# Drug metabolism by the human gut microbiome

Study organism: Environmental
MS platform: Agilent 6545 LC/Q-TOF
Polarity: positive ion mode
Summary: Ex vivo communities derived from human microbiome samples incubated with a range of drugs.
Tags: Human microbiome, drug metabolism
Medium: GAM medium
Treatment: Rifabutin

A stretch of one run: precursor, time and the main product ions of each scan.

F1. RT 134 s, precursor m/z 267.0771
| m/z | rel. int. |
|---|---|
| 106.014 | 9 |
| 118.920 | 25 |
| 121.024 | 11 |
| 124.004 | 18 |
| 129.067 | 18 |
| 133.042 | 12 |
| 136.057 | 100 |
| 136.926 | 10 |
| 138.960 | 36 |
| 140.091 | 36 |
| 140.915 | 13 |
| 141.917 | 4 |
| 142.077 | 6 |
| 144.071 | 4 |
| 149.058 | 51 |
| 152.140 | 9 |
| 157.097 | 57 |
| 174.873 | 22 |
| 176.056 | 46 |
| 185.024 | 11 |
| 189.011 | 5 |
| 207.116 | 7 |
| 237.907 | 15 |
| 254.892 | 7 |

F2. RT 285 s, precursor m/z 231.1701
| m/z | rel. int. |
|---|---|
| 101.004 | 100 |
| 101.041 | 3 |
| 105.996 | 52 |
| 106.991 | 76 |
| 110.030 | 26 |
| 111.034 | 79 |
| 114.051 | 28 |
| 116.047 | 12 |
| 122.988 | 57 |
| 128.046 | 70 |
| 128.946 | 23 |
| 151.883 | 12 |
| 152.062 | 64 |
| 155.037 | 53 |
| 156.070 | 26 |
| 159.009 | 55 |
| 166.003 | 65 |
| 191.054 | 18 |
| 191.242 | 22 |
| 193.027 | 38 |

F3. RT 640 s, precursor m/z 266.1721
| m/z | rel. int. |
|---|---|
| 109.078 | 100 |
| 110.070 | 29 |
| 111.025 | 19 |
| 111.995 | 84 |
| 112.024 | 6 |
| 135.024 | 25 |
| 135.118 | 47 |
| 147.026 | 22 |
| 163.043 | 9 |
| 169.847 | 9 |
| 178.084 | 44 |
| 181.046 | 57 |
| 184.044 | 37 |
| 184.172 | 6 |
| 186.034 | 53 |

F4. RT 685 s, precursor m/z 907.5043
| m/z | rel. int. |
|---|---|
| 113.096 | 32 |
| 123.080 | 58 |
| 151.074 | 59 |
| 153.087 | 27 |
| 153.136 | 34 |
| 155.105 | 36 |
| 155.154 | 36 |
| 163.110 | 23 |
| 175.111 | 46 |
| 179.105 | 34 |
| 191.103 | 42 |
| 205.154 | 25 |
| 211.132 | 27 |
| 307.161 | 24 |
| 311.100 | 100 |
| 324.096 | 28 |
| 329.112 | 36 |
| 350.118 | 27 |
| 363.134 | 61 |
| 381.144 | 72 |
| 451.183 | 27 |
| 461.168 | 29 |
| 520.221 | 28 |
| 625.289 | 48 |
| 696.693 | 26 |
| 712.347 | 68 |
| 713.343 | 23 |
| 715.314 | 28 |
| 730.351 | 29 |
| 730.373 | 28 |
| 755.350 | 24 |
| 773.366 | 62 |
| 790.389 | 63 |
| 816.432 | 79 |
| 817.440 | 32 |
| 875.466 | 25 |

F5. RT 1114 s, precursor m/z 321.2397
| m/z | rel. int. |
|---|---|
| 109.076 | 14 |
| 131.079 | 13 |
| 162.068 | 100 |
| 162.081 | 18 |
| 173.159 | 14 |
| 179.087 | 18 |
| 193.921 | 25 |
| 197.112 | 20 |
| 215.120 | 56 |
| 224.759 | 18 |
| 237.047 | 50 |

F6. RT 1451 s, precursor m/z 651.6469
| m/z | rel. int. |
|---|---|
| 109.975 | 25 |
| 153.095 | 16 |
| 266.284 | 100 |
| 270.777 | 10 |
| 284.298 | 83 |
| 285.296 | 45 |
| 305.265 | 16 |
| 374.051 | 27 |
| 496.356 | 18 |
| 505.810 | 26 |
| 572.766 | 34 |
| 606.149 | 48 |
| 606.244 | 7 |
| 624.922 | 19 |
| 633.640 | 79 |
| 634.376 | 4 |

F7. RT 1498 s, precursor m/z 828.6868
| m/z | rel. int. |
|---|---|
| 203.831 | 12 |
| 228.972 | 13 |
| 250.238 | 6 |
| 264.264 | 100 |
| 279.285 | 8 |
| 282.302 | 6 |
| 340.143 | 12 |
| 384.383 | 35 |
| 407.749 | 4 |
| 520.683 | 3 |
| 618.617 | 23 |
| 628.527 | 5 |
| 630.628 | 49 |
| 631.616 | 25 |
| 648.632 | 10 |
| 665.487 | 3 |
| 666.751 | 4 |
| 687.900 | 14 |
| 696.806 | 11 |
| 702.124 | 3 |
| 712.282 | 12 |
| 727.637 | 4 |
